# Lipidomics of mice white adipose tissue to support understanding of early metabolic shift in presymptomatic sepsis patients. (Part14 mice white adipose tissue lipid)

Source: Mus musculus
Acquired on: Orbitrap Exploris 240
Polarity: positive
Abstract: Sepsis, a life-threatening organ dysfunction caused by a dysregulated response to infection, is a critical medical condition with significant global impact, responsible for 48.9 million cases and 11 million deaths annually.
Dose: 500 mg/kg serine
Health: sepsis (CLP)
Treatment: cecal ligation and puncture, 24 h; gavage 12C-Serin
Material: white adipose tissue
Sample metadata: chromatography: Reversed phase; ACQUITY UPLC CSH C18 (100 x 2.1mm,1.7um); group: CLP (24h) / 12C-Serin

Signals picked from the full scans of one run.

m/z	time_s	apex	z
740.640	850	2.4e5	-
1202.226	850	2.2e5	-
484.384	850	2.0e5	-
1225.300	851	1.8e6	1
1282.368	851	1.7e6	1
888.303	851	8.5e5	1
1327.317	851	4.3e5	-
1418.281	851	3.5e5	1
1184.206	851	3.1e5	-
304.300	851	2.8e5	-
699.256	851	2.1e5	-
1234.373	852	2.6e5	-
1383.290	852	2.9e6	1
1280.363	852	1.2e6	1
1140.732	852	7.5e5	-
1265.332	852	6.4e5	-
665.461	852	5.3e5	-
1267.345	852	5.0e5	-
1444.376	852	3.6e5	1
748.645	853	2.7e6	1
734.629	853	2.3e6	1
1315.294	853	2.3e6	1
1259.328	853	8.8e5	-
299.062	853	8.6e5	-
638.656	853	7.7e5	1
1366.443	853	6.6e5	-
1294.107	853	6.5e5	-
285.009	853	5.1e5	-
766.656	853	4.8e5	1
758.258	853	4.7e5	-
445.120	853	4.6e5	-
614.484	853	4.4e5	-
566.570	853	3.9e5	-
1296.567	854	2.9e6	1
1296.203	854	2.9e6	1
1294.164	854	2.5e6	1
1294.566	854	2.4e6	-
1335.392	854	2.3e6	-
1260.325	854	1.7e6	1
203.086	854	1.6e6	-
1297.526	854	1.2e6	-
1321.378	854	1.0e6	-
355.070	854	9.6e5	-
359.028	854	9.3e5	-
1279.342	854	8.9e5	-
323.847	854	6.0e5	-
268.979	854	5.9e5	-
684.203	854	5.5e5	-
323.836	854	5.2e5	-
227.451	854	4.4e5	-
885.737	854	4.2e5	-
760.258	854	3.9e5	-
628.195	854	3.6e5	-
634.614	854	1.4e6	1
508.545	854	9.1e5	-
610.625	854	5.3e5	-
438.379	854	5.0e5	-
656.594	854	4.9e5	-
1146.331	854	4.8e5	-
702.214	854	3.9e5	-
368.425	854	3.6e5	-
556.442	854	3.1e5	-
558.421	854	2.9e5	-
788.675	855	8.9e5	-
753.543	855	6.8e5	1
223.064	855	3.5e5	-
837.682	856	1.3e6	1
1356.321	856	5.2e5	-
792.672	856	5.0e5	-
774.661	856	4.3e5	-
760.645	856	4.0e5	-
1412.380	856	3.4e5	-
537.536	856	3.2e5	-
1161.345	856	5.9e5	-
905.665	856	4.4e5	-
1191.374	856	3.3e5	-
834.718	856	2.4e5	-
681.496	857	6.6e5	-
1232.041	857	6.3e5	1
884.734	857	5.9e5	-
889.689	857	4.9e5	1
910.750	857	2.9e5	-
1308.297	857	2.9e5	1
1391.190	857	2.3e5	-
892.542	857	2.1e5	-
656.619	858	1.6e6	1
642.603	858	1.3e6	1
1326.321	858	1.2e6	-
687.514	858	9.8e5	1
597.545	858	8.6e5	1
341.305	858	8.3e5	-
313.274	858	7.2e5	-
1272.258	858	5.9e5	-
1310.301	858	4.7e5	1
710.516	858	4.2e5	-
668.583	858	4.1e5	1
749.484	858	4.0e5	-
670.633	858	4.0e5	-
677.487	858	3.7e5	-
704.509	858	2.9e5	-
371.240	858	2.7e5	-
1370.270	858	2.7e5	-
740.639	858	2.4e5	-
647.458	858	6.8e5	1
828.692	858	5.1e5	-
1388.289	858	3.5e5	-
1328.318	858	3.3e5	1
1084.305	858	3.0e5	1
698.256	858	2.9e5	-
1158.292	858	2.5e5	1
751.560	858	2.4e5	-
778.588	858	2.2e5	3
832.702	858	2.1e5	-
514.395	858	2.1e5	-
724.643	858	2.1e5	-
1156.390	859	2.2e6	1
1155.381	859	1.3e6	-
1112.340	859	9.4e5	1
1242.082	859	5.8e5	1
1099.327	859	4.7e5	1
268.978	859	3.6e5	-
1286.272	859	3.1e5	-
426.343	859	2.6e5	-
913.768	859	2.6e5	-
1123.241	859	2.1e5	-
1142.384	860	2.4e6	1
721.596	860	1.2e6	1
1116.514	860	8.7e5	-
1115.194	860	8.1e5	3
1115.483	860	7.0e5	-
1038.269	860	6.2e5	1
355.070	860	5.6e5	-
359.028	860	5.5e5	-
1037.270	860	5.2e5	-
1141.367	860	4.6e5	-
285.009	860	3.1e5	-
950.803	860	3.1e5	1
1145.274	860	3.0e5	1
628.551	860	2.5e5	-
915.705	860	2.1e5	-
645.543	860	2.0e6	1
640.588	860	2.0e6	1
666.603	860	1.4e6	1
716.640	860	7.5e5	-
661.517	860	6.9e5	1
605.550	860	2.6e5	-
1188.362	861	1.8e6	-
1186.358	861	1.3e6	1
671.559	861	1.0e6	1
687.533	861	4.0e5	-
951.287	861	3.4e5	-
624.237	861	3.1e5	-
1280.304	862	6.1e5	1
1010.323	862	3.9e5	1
537.572	862	2.5e5	-
610.661	862	2.4e5	-
774.357	863	2.6e5	-
694.598	864	2.1e6	1
699.554	864	1.0e6	1
750.661	864	8.4e5	1
715.528	864	6.0e5	1
772.275	864	5.2e5	-
736.644	864	4.9e5	1
580.603	864	2.6e5	-
721.718	864	1.6e6	1
630.619	864	1.5e6	1
902.742	864	5.4e5	-
686.586	864	4.3e5	1
773.275	864	4.3e5	-
774.274	864	3.6e5	-
707.704	864	2.8e5	1
1476.241	865	3.9e5	1
1308.399	865	2.5e5	-
1233.273	865	2.4e5	1
892.244	866	7.4e5	1
762.661	866	3.8e5	1
622.614	866	1.9e6	1
720.614	866	1.8e6	1
644.596	866	1.3e6	1
776.676	866	8.1e5	1
725.570	866	7.9e5	1
604.603	866	7.6e5	-
695.703	866	5.5e5	1
741.543	866	5.1e5	1
632.633	866	4.4e5	1
748.646	866	3.4e5	-
692.619	866	2.7e5	-
705.723	866	2.5e5	-
1356.332	866	2.5e5	-
661.539	866	2.3e5	-
1206.294	867	2.0e6	1
1271.259	867	1.2e6	-
903.746	867	2.9e5	-
1273.257	867	2.6e5	-
1263.356	868	1.1e6	1
906.260	868	1.0e6	1
1262.356	868	8.1e5	-
891.705	868	7.9e5	1
288.922	868	6.5e5	-
666.604	868	6.4e5	-
565.567	868	6.0e5	1
606.618	868	5.0e5	1
679.708	868	3.8e5	-
361.366	868	3.7e5	-
817.715	868	3.5e5	-
283.175	868	3.0e5	-
1469.456	868	2.5e5	1
1224.337	868	2.5e5	-
704.213	868	2.5e5	-
463.131	868	2.2e5	-
572.437	868	2.2e5	-
1268.343	868	2.1e5	-
1369.603	868	2.0e6	1
1409.410	868	1.6e6	-
1368.164	868	1.5e6	1
1368.603	868	1.4e6	-
1389.309	868	1.4e6	1
1369.209	868	1.4e6	-
1371.207	868	1.2e6	-
886.749	868	1.1e6	1
1371.558	868	7.7e5	-
1335.343	868	7.7e5	1
1355.356	868	7.4e5	-
1369.104	868	7.0e5	-
299.062	868	6.0e5	-
1369.667	868	5.8e5	-
1333.344	868	5.6e5	1
268.978	868	5.1e5	-
1373.203	868	4.0e5	-
285.010	868	3.3e5	-
1126.393	868	3.0e5	-
342.603	868	2.9e5	-
342.353	868	2.8e5	-
703.214	868	2.7e5	-
1307.401	868	2.6e5	-
342.103	868	2.5e5	-
342.852	868	2.3e5	-
908.687	868	2.1e5	-
202.078	869	2.7e6	1
928.758	869	9.2e5	1
1395.398	869	8.1e5	-
359.029	869	7.1e5	-
1478.241	869	7.0e5	1
1127.392	869	6.9e5	1
355.070	869	6.5e5	1
1439.462	869	4.6e5	1
1353.363	869	4.0e5	1
278.893	869	3.2e5	-
1385.396	869	2.8e5	-
760.463	869	2.6e5	-
1419.389	869	2.6e5	1
700.428	869	2.3e5	-
1382.395	869	2.3e5	1
332.331	869	2.2e5	-
1354.257	869	2.1e5	-
1394.399	869	2.0e5	-
584.473	869	2.0e5	-
548.504	869	6.4e5	-
203.086	869	5.0e5	-
933.712	869	4.4e5	1
304.300	869	3.5e5	-
1101.213	869	3.2e5	1
950.285	869	2.8e5	1
777.233	869	2.7e5	1
593.598	869	2.6e5	-
644.494	869	2.4e5	-
631.622	870	2.3e5	-
759.567	870	2.2e5	3
648.629	871	1.9e6	1
670.611	871	1.2e6	-
721.718	871	6.2e5	-
949.687	871	3.1e5	-
1100.213	871	2.7e5	-
829.717	871	4.2e5	1
1296.286	871	2.3e5	-
968.828	872	2.7e5	1
917.720	873	6.6e5	1
1041.245	873	5.0e5	1
865.689	873	4.8e5	1
1040.245	873	3.7e5	-
1234.362	873	3.0e5	-
1235.363	873	3.8e5	1
861.737	873	3.2e5	-
1327.322	874	6.4e5	-
1146.327	874	4.8e5	1
1224.343	874	2.4e5	-
924.270	874	2.1e5	1
1322.322	875	1.5e6	1
712.644	875	8.6e5	1
1359.311	875	5.6e5	-
698.629	875	5.1e5	1
963.322	875	4.4e5	-
962.322	875	4.0e5	-
1074.308	875	3.7e5	-
1414.373	875	3.6e5	-
636.556	875	2.9e5	-
379.014	875	2.1e5	-
999.290	875	2.0e5	1
656.583	875	1.9e6	1
661.538	875	6.2e5	1
677.512	875	4.3e5	-
549.507	875	2.8e5	-
834.717	875	2.8e5	1
858.718	875	2.4e5	-
569.434	875	2.3e5	-
837.738	875	2.1e5	-
1229.400	876	7.4e5	-
1295.285	876	2.5e5	-
966.317	876	2.2e5	-
1329.320	876	2.1e5	-
890.319	877	2.0e6	1
724.645	877	1.7e6	1
703.528	877	1.6e6	1
1230.405	877	1.4e6	1
914.779	877	1.4e6	1
912.765	877	1.0e6	1
203.086	877	6.8e5	-
919.734	877	6.5e5	1
860.734	877	5.9e5	-
1189.196	877	5.2e5	-
1360.311	877	4.2e5	1
1215.385	877	3.9e5	-
299.062	877	3.8e5	-
359.029	877	3.7e5	-
1189.236	877	3.5e5	-
355.070	877	3.1e5	-
1112.288	877	2.6e5	-
1216.402	877	1.6e6	1
748.546	877	2.5e5	-
956.825	877	2.4e5	-
729.543	878	2.0e6	1
750.661	878	2.0e6	1
1356.322	878	8.5e5	1
1355.335	878	5.0e5	-
1354.334	878	3.4e5	-
258.098	878	2.5e5	-
889.689	878	2.1e5	-
943.814	878	2.1e5	-
1204.314	879	2.2e6	1
1262.368	879	1.7e6	1
736.643	879	1.6e6	1
1260.376	879	6.1e5	1
940.796	879	3.4e5	-
884.735	879	3.0e5	1
1247.344	879	2.2e5	1
1130.330	879	2.1e5	-
739.585	879	1.4e6	1
790.692	879	1.3e6	1
755.559	879	9.8e5	1
762.660	879	7.2e5	1
776.677	879	7.0e5	1
1086.341	880	2.3e5	-
1085.346	880	2.0e5	-
295.956	881	3.9e5	-
636.630	881	1.2e6	1
658.612	881	8.2e5	1
1056.277	881	7.7e5	1
526.431	881	4.5e5	-
1429.372	881	3.8e5	-
1412.375	881	3.6e5	1
496.421	881	2.7e5	-
816.708	881	2.5e5	1
220.935	881	2.4e5	-
470.369	881	2.4e5	-
832.241	881	2.2e5	-
268.978	881	2.1e5	-
1485.440	882	2.7e6	1
1470.429	882	2.6e6	1
1484.438	882	1.9e6	-
1443.166	882	1.0e6	1
1443.641	882	9.3e5	1
1464.328	882	8.5e5	1
1416.278	882	8.5e5	1
760.645	882	7.5e5	1
1442.166	882	6.8e5	-
1483.426	882	6.1e5	-
1463.327	882	5.7e5	-
1469.424	882	4.7e5	-
1408.366	882	4.3e5	1
709.718	882	4.0e5	-
1443.098	882	3.9e5	-
909.694	882	3.9e5	-
618.619	882	3.8e5	-
764.575	882	2.9e5	-
765.603	882	2.8e5	1
226.952	882	2.7e5	-
781.578	882	2.4e5	-
1446.093	882	2.4e5	-
782.579	882	2.1e5	-
520.333	882	2.0e5	-
1457.419	882	2.0e5	-
910.752	883	3.9e5	1
850.251	883	2.5e5	-
879.746	883	2.5e5	-
836.733	883	2.4e5	-
620.634	883	2.2e5	-
915.706	883	2.1e5	-
459.362	883	2.0e5	-
499.314	883	2.0e5	-
935.713	883	3.2e5	-
